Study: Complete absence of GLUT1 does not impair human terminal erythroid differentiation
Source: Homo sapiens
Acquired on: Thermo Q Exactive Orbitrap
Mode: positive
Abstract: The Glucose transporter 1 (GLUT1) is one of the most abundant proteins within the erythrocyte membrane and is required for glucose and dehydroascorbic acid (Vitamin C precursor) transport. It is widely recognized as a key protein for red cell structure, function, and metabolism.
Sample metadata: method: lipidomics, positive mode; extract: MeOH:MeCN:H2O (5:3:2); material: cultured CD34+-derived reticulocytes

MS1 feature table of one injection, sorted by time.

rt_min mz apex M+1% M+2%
4.46 734.3892 2.9e4 - -
4.46 448.2539 2.8e4 - -
4.46 346.1858 2.8e4 - -
4.46 180.1382 2.5e4 - -
4.46 259.1903 2.4e4 - -
4.48 212.0372 1.0e5 - -
4.48 336.2014 5.0e4 - -
4.48 274.1647 4.3e4 - -
4.48 269.1383 3.5e4 - -
4.48 374.2171 3.5e4 - -
4.48 267.1715 3.5e4 - -
4.48 139.0389 2.4e4 - -
4.48 528.3216 2.4e4 - -
4.48 252.0195 2.2e4 - -
4.48 286.1647 2.0e4 - -
4.51 136.1121 5.0e4 - -
4.51 245.0561 3.1e4 - -
4.53 248.0505 5.0e4 - -
4.53 404.2276 3.0e4 - -
4.53 316.2119 2.7e4 - -
4.53 273.1329 2.3e4 - -
4.53 267.1226 2.1e4 - -
4.55 376.2315 4.4e4 - -
4.55 702.3994 4.0e4 - -
4.55 214.1437 3.5e4 - -
4.55 554.1753 3.1e4 - -
4.55 502.2351 2.9e4 - -
4.55 506.0820 2.5e4 - -
4.55 211.1691 2.4e4 - -
4.55 270.1699 2.2e4 - -
4.55 342.1781 2.2e4 - -
4.57 228.0196 1.1e5 - -
4.57 436.3413 4.0e4 - -
4.57 277.1433 3.8e4 - -
4.57 390.2120 3.2e4 - -
4.57 183.1380 2.8e4 - -
4.57 161.1324 2.6e4 - -
4.57 339.2894 2.3e4 - -
4.59 138.0913 1.7e5 - -
4.59 251.1277 1.7e5 16 -
